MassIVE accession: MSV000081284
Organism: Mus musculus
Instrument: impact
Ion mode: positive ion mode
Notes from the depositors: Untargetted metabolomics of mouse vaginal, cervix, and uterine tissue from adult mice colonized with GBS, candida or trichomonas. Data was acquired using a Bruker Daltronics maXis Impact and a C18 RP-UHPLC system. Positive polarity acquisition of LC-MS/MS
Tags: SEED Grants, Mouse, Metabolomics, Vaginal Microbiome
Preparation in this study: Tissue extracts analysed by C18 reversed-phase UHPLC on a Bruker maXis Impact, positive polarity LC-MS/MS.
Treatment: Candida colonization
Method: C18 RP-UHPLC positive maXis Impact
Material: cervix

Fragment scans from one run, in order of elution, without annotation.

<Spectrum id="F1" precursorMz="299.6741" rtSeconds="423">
<Mz>104.1073 112.9917 125.0016 131.0022 136.9318 139.0310 149.0121 150.0369 154.9416 162.9469 163.0163 167.0261 172.9548 180.9588 184.0733 190.9619 198.9676 210.9676 216.9805 228.9781 246.9856 258.0405</Mz>
<height>0.490 0.211 0.288 0.158 0.249 0.089 0.142 0.069 0.230 0.076 0.120 0.069 0.245 0.210 1.000 0.240 0.224 0.157 0.188 0.256 0.074 0.129</height>
</Spectrum>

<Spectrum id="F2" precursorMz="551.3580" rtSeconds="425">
<Mz>98.9865 104.1070 120.9676 124.9997 179.0494 184.0742 185.0812 186.0826 187.0965 194.9971 207.9989 341.3062 342.3094 367.3240 368.3263 380.3145 443.2624 444.2590 461.2658 462.2678 488.2827 489.2901 548.2982 548.3575 549.3044 551.3547</Mz>
<height>0.030 0.041 0.043 0.033 0.037 1.000 0.050 0.030 0.030 0.038 0.104 0.271 0.084 0.170 0.048 0.035 0.060 0.033 0.301 0.121 0.044 0.118 0.107 0.049 0.091 0.383</height>
</Spectrum>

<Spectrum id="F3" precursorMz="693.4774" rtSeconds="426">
<Mz>184.0744 288.9221 693.4785</Mz>
<height>0.322 0.018 1.000</height>
</Spectrum>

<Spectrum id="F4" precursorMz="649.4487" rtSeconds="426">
<Mz>104.1074 124.9989 184.0735 185.0769 208.0030 646.4120 647.4058 649.4512</Mz>
<height>0.016 0.019 0.531 0.030 0.014 0.034 0.015 1.000</height>
</Spectrum>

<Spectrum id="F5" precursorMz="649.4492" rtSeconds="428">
<Mz>184.0734 185.0747 341.3063 463.2971 646.3987 647.1867 647.4000 649.4506</Mz>
<height>0.406 0.023 0.012 0.012 0.013 0.009 0.017 1.000</height>
</Spectrum>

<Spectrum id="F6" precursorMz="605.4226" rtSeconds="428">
<Mz>155.0119 184.0745 341.3054 342.3089 463.2907 465.3620 466.3617 467.3447 477.2286 495.2461 561.2745 605.4236</Mz>
<height>0.011 0.148 0.009 0.024 0.012 0.016 0.008 0.007 0.009 0.007 0.010 1.000</height>
</Spectrum>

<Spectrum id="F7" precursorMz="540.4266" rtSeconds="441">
<Mz>81.0710 86.0979 104.1062 123.1165 124.9977 184.0741 185.0767 258.1114 283.2654 340.3243 341.3279 355.3228 356.3257 538.3870 540.4279</Mz>
<height>0.048 0.063 0.248 0.074 0.049 1.000 0.061 0.047 0.109 0.521 0.111 0.097 0.053 0.209 0.071</height>
</Spectrum>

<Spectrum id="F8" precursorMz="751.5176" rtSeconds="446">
<Mz>146.9830 184.0734 185.0791 283.0171 313.2687 341.3097 361.2741 364.2611 385.2747 386.2469 386.2794 398.2439 493.3503 570.5004 577.5151 694.5056 748.4479 749.4517 751.5183</Mz>
<height>0.030 0.453 0.041 0.032 0.020 0.029 0.052 0.061 0.207 0.023 0.071 0.037 0.021 0.019 0.020 0.024 0.025 0.021 1.000</height>
</Spectrum>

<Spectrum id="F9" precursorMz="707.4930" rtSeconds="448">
<Mz>184.0736 185.0779 311.2987 341.3067 398.2442 519.3721 523.4028 707.4915</Mz>
<height>0.180 0.013 0.011 0.017 0.009 0.012 0.009 1.000</height>
</Spectrum>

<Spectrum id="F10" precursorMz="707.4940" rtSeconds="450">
<Mz>125.0034 184.0394 184.0735 185.0760 311.2914 339.2939 340.3010 341.2996 398.2492 523.3987 707.4916</Mz>
<height>0.019 0.020 0.328 0.045 0.020 0.020 0.021 0.024 0.022 0.020 1.000</height>
</Spectrum>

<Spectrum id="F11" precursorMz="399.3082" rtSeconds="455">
<Mz>115.9625 116.9727 171.1149 175.0177 184.0761 231.0772 311.2980 337.2062 339.2148 399.3092</Mz>
<height>0.015 0.010 0.013 0.018 0.009 0.015 0.018 0.022 0.010 1.000</height>
</Spectrum>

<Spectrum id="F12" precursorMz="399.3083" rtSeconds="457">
<Mz>86.0987 115.9637 131.0847 145.1009 163.0155 175.0162 184.0746 231.0777 311.2936 312.2978 337.2057 339.2226 351.2651 399.3078</Mz>
<height>0.013 0.024 0.016 0.014 0.017 0.053 0.016 0.032 0.042 0.018 0.042 0.016 0.016 1.000</height>
</Spectrum>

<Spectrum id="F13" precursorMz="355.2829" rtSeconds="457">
<Mz>303.1856 317.1749 335.1924 355.2816</Mz>
<height>0.128 0.039 0.036 1.000</height>
</Spectrum>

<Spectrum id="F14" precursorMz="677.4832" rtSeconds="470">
<Mz>89.0593 184.0743 207.9979 493.3864 677.4819</Mz>
<height>0.010 0.153 0.011 0.011 1.000</height>
</Spectrum>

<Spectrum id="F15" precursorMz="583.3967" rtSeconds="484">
<Mz>519.2563 558.0223 583.3950</Mz>
<height>0.016 0.019 1.000</height>
</Spectrum>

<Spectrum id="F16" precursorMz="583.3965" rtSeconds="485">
<Mz>395.3506 558.0148 581.3121 583.3951</Mz>
<height>0.014 0.020 0.017 1.000</height>
</Spectrum>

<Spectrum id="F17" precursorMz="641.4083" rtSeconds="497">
<Mz>283.2619 638.3851 639.3932 641.4089</Mz>
<height>0.016 0.016 0.366 1.000</height>
</Spectrum>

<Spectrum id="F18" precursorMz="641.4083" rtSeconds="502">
<Mz>638.3793 639.3940 641.4089</Mz>
<height>0.019 0.157 1.000</height>
</Spectrum>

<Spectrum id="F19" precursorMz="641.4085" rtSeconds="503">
<Mz>134.0602 146.9874 283.2656 638.3899 639.3957 641.4086</Mz>
<height>0.012 0.008 0.013 0.014 0.138 1.000</height>
</Spectrum>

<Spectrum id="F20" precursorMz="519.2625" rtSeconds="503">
<Mz>184.0759 516.3974 517.3535 517.3981 519.2639</Mz>
<height>0.049 0.280 0.053 0.068 1.000</height>
</Spectrum>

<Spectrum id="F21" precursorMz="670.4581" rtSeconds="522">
<Mz>158.9651 184.0747 283.2076 283.2639 284.2694 285.2704 297.2765 311.2539 311.2953 312.2990 313.3011 622.0330 667.4327 668.4291 668.6234 670.4591</Mz>
<height>0.016 0.047 0.015 0.756 0.153 0.020 0.017 0.049 0.744 0.165 0.018 0.041 0.020 0.033 0.346 1.000</height>
</Spectrum>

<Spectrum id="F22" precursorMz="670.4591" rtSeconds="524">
<Mz>117.0894 184.0761 186.1258 283.2640 284.2690 311.2957 312.2993 389.2565 447.2947 622.0327 667.4362 668.5233 668.6226 670.4591</Mz>
<height>0.014 0.021 0.014 0.614 0.122 0.630 0.150 0.014 0.013 0.015 0.014 0.013 0.344 1.000</height>
</Spectrum>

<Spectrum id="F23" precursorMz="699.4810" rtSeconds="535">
<Mz>97.1021 184.0746 266.2836 279.2668 311.2569 311.2943 312.2966 313.2787 329.2439 339.2917 340.2969 364.2700 389.2484 447.2993 561.5330 664.4498 696.6541 697.4077 697.4843 699.4795</Mz>
<height>0.013 0.168 0.013 0.021 0.026 0.116 0.033 0.019 0.013 0.146 0.023 0.013 0.014 0.017 0.016 0.014 0.040 0.016 0.020 1.000</height>
</Spectrum>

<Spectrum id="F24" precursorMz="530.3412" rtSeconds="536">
<Mz>329.2442 527.3916 528.3249 528.4013 530.3398</Mz>
<height>0.045 0.384 0.198 0.168 1.000</height>
</Spectrum>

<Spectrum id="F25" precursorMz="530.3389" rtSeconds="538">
<Mz>90.9775 329.2437 403.2034 527.3930 528.3218 528.3965 530.3416</Mz>
<height>0.039 0.042 0.038 1.000 0.108 0.413 0.682</height>
</Spectrum>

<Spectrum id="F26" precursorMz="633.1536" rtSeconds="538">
<Mz>158.9678 167.0602 223.0643 224.0663 225.0514 226.0446 226.9544 227.0403 281.0605 285.0099 287.0042 299.0694 300.0640 301.0625 329.2460 355.0687 356.0722 357.0708 358.0703 359.0258 359.0589 361.0288 373.0957 374.0973 431.0960 630.0810 630.4168 630.7520 631.0966 631.4268 633.1526</Mz>
<height>0.046 0.033 0.039 0.056 0.050 0.034 0.075 0.030 0.030 0.068 0.051 0.043 0.056 0.049 0.084 0.131 0.088 0.151 0.058 0.033 0.046 0.069 0.029 0.032 0.033 0.219 0.243 0.134 0.064 0.036 1.000</height>
</Spectrum>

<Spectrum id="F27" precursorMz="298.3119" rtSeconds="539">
<Mz>184.8898 185.8918 298.3120</Mz>
<height>0.129 0.049 1.000</height>
</Spectrum>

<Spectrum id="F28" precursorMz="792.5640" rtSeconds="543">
<Mz>86.0978 146.9827 184.0743 185.0774 267.2705 310.3154 341.3043 352.2921 603.5405 604.5387 605.5519 606.5572 607.5606 613.4885 614.4827 651.5371 652.5388 653.5408 654.5554 655.5706 656.5693 735.5323 737.4742 789.6252 790.5314</Mz>
<height>0.026 0.061 1.000 0.077 0.033 0.021 0.076 0.021 0.025 0.063 0.244 0.137 0.021 0.023 0.020 0.423 0.262 0.048 0.024 0.114 0.030 0.036 0.039 0.029 0.027</height>
</Spectrum>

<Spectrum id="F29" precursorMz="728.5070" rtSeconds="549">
<Mz>86.0970 135.1158 146.9829 147.1180 184.0738 279.2690 320.8614 330.2720 337.2759 339.2899 340.2993 341.3072 361.2757 362.2780 364.2600 390.2794 505.3376 523.4774 542.4916 544.5042 545.4556 585.5227 586.5315 587.5513 666.4853 668.5060 669.4459 670.4485 683.4995 725.4610 725.5178 725.8467 726.1725 726.5099 726.5533 728.5005</Mz>
<height>0.021 0.027 0.123 0.017 0.603 0.023 0.022 0.017 0.045 0.151 0.022 0.030 0.063 0.057 0.018 0.023 0.018 0.049 0.029 0.026 0.056 0.078 0.033 0.020 0.035 0.049 0.053 0.025 0.018 0.022 0.025 0.018 0.017 0.028 0.027 1.000</height>
</Spectrum>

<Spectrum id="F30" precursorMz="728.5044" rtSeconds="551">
<Mz>86.0977 146.9820 157.1016 164.0090 184.0744 279.2655 337.2762 338.2867 339.2917 361.2750 362.2791 364.2675 390.2713 447.2824 523.4697 524.4756 544.5065 545.4588 546.4550 563.5352 585.4745 585.5266 586.5287 587.5488 589.5303 666.4874 668.4999 669.4523 670.4622 683.5010 725.4898 725.5593 725.8384 726.1777 726.5190 728.5027</Mz>
<height>0.037 0.195 0.019 0.018 0.688 0.019 0.054 0.015 0.131 0.041 0.047 0.016 0.019 0.021 0.067 0.047 0.030 0.065 0.018 0.016 0.015 0.075 0.040 0.017 0.016 0.033 0.042 0.058 0.024 0.018 0.021 0.032 0.019 0.019 0.022 1.000</height>
</Spectrum>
